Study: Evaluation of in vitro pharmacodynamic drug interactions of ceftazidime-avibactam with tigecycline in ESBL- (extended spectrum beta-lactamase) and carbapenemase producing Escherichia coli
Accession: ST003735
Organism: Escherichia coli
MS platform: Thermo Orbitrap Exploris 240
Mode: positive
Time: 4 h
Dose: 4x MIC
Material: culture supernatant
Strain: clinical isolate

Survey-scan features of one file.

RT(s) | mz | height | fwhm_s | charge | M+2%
46 | 268.2270 | 2.0e6 | 6 | 1 | -
46 | 334.2350 | 1.2e6 | 5 | - | -
46 | 130.0497 | 1.1e6 | 16 | - | -
46 | 322.1583 | 6.6e5 | 6 | - | -
47 | 312.2532 | 2.8e6 | 6 | 1 | 9
47 | 298.2738 | 1.5e6 | 6 | 1 | -
47 | 313.2484 | 1.5e6 | 6 | 1 | -
47 | 228.1956 | 1.3e6 | 9 | - | -
47 | 366.2250 | 1.1e6 | 6 | - | -
47 | 252.2321 | 1.0e6 | 6 | - | -
47 | 336.2507 | 8.9e5 | 6 | - | -
47 | 316.2844 | 8.6e5 | 5 | - | -
47 | 280.2633 | 8.2e5 | 6 | - | -
47 | 295.2266 | 5.6e5 | 6 | - | -
47 | 240.1957 | 5.3e5 | 4 | - | -
48 | 294.2426 | 5.4e6 | 6 | 1 | -
48 | 344.2430 | 2.9e6 | 5 | 1 | -
48 | 310.2375 | 2.9e6 | 7 | 1 | -
48 | 299.2327 | 2.4e6 | 5 | 1 | -
48 | 292.2270 | 2.2e6 | 6 | 1 | -
48 | 278.2477 | 2.0e6 | 4 | 1 | -
48 | 333.2171 | 1.6e6 | 5 | 1 | -
48 | 347.2327 | 1.4e6 | 5 | 1 | -
48 | 343.2114 | 1.1e6 | 4 | - | -
48 | 298.3466 | 8.8e5 | 5 | - | -
48 | 350.2300 | 8.5e5 | 5 | - | -
48 | 226.1800 | 8.5e5 | 9 | - | -
48 | 380.2541 | 8.3e5 | 4 | - | -
48 | 279.2317 | 8.0e5 | 5 | - | -
48 | 325.2007 | 8.0e5 | 4 | - | -
48 | 277.2160 | 7.5e5 | 6 | - | -
48 | 276.2320 | 7.2e5 | 5 | - | -
48 | 309.2268 | 7.0e5 | 4 | - | -
48 | 266.2114 | 6.8e5 | 5 | - | -
48 | 384.2857 | 5.5e5 | 4 | - | -
49 | 370.2699 | 7.1e6 | 5 | - | -
49 | 340.2230 | 6.4e6 | 4 | 1 | 10
49 | 467.3226 | 2.3e6 | 5 | - | -
49 | 330.2638 | 2.0e6 | 5 | - | -
49 | 328.2481 | 1.8e6 | 4 | - | -
49 | 314.2688 | 1.6e6 | 6 | - | -
49 | 331.2010 | 1.5e6 | 6 | - | -
49 | 270.3154 | 1.5e6 | 6 | - | -
49 | 308.2220 | 1.2e6 | 5 | - | -
49 | 270.2427 | 1.1e6 | 4 | - | -
49 | 360.2379 | 1.0e6 | 4 | - | -
49 | 398.2285 | 9.3e5 | 5 | - | -
49 | 341.2070 | 9.2e5 | 4 | - | -
49 | 326.2325 | 9.0e5 | 4 | - | -
49 | 200.1644 | 8.6e5 | 5 | - | -
49 | 242.2841 | 7.5e5 | 4 | - | -
49 | 362.2054 | 6.8e5 | 5 | - | -
50 | 356.2543 | 5.4e6 | 3 | - | -
50 | 305.1857 | 4.2e6 | 4 | - | -
50 | 368.2543 | 4.1e6 | 4 | - | -
50 | 158.1174 | 3.7e6 | 5 | - | -
50 | 354.2386 | 2.9e6 | 5 | 1 | -
50 | 261.1596 | 2.4e6 | 5 | - | -
50 | 297.2171 | 2.4e6 | 4 | - | -
50 | 690.5062 | 2.2e6 | 3 | - | -
50 | 358.3678 | 1.9e6 | 3 | - | -
50 | 402.2385 | 1.6e6 | 4 | - | -
50 | 315.2276 | 1.6e6 | 3 | - | -
50 | 301.2119 | 1.5e6 | 3 | - | -
50 | 181.1335 | 1.1e6 | 5 | - | -
50 | 315.1912 | 7.3e5 | 6 | - | -
50 | 489.2707 | 7.1e5 | 3 | - | -
50 | 406.2328 | 5.3e5 | 6 | - | -
51 | 539.3183 | 6.9e6 | 3 | - | -
51 | 471.2448 | 6.6e6 | 3 | - | -
51 | 213.1596 | 4.5e6 | 4 | 1 | -
51 | 489.3067 | 4.4e6 | 5 | - | -
51 | 392.2543 | 4.0e6 | 4 | - | -
51 | 610.3552 | 3.4e6 | 3 | - | -
51 | 473.2965 | 3.2e6 | 3 | - | -
51 | 358.2698 | 3.0e6 | 4 | - | -
51 | 473.2755 | 2.2e6 | 4 | - | -
51 | 505.3019 | 2.0e6 | 3 | - | -
51 | 558.3277 | 1.8e6 | 4 | - | -
51 | 457.2655 | 1.6e6 | 6 | - | -
51 | 552.3748 | 1.6e6 | 6 | - | -
51 | 324.1917 | 1.5e6 | 12 | - | -
51 | 274.2739 | 1.4e6 | 4 | - | -
51 | 288.2895 | 1.4e6 | 3 | - | -
51 | 291.1702 | 1.1e6 | 14 | - | -
51 | 344.2175 | 1.1e6 | 8 | - | -
51 | 287.1964 | 9.3e5 | 7 | - | -
51 | 359.1816 | 9.2e5 | 6 | - | -
51 | 390.2023 | 9.0e5 | 10 | - | -
51 | 425.2755 | 8.8e5 | 5 | - | -
51 | 247.1440 | 7.9e5 | 4 | - | -
51 | 452.2767 | 7.4e5 | 4 | - | -
51 | 402.2232 | 7.1e5 | 6 | - | -
51 | 386.2287 | 6.8e5 | 5 | - | -
51 | 381.2146 | 6.7e5 | 7 | - | -
51 | 296.1966 | 6.2e5 | 4 | - | -
51 | 358.2336 | 6.1e5 | 4 | - | -
51 | 289.1582 | 5.9e5 | 7 | - | -
51 | 228.4171 | 5.3e5 | 7 | - | -
51 | 414.2598 | 5.2e5 | 5 | - | -
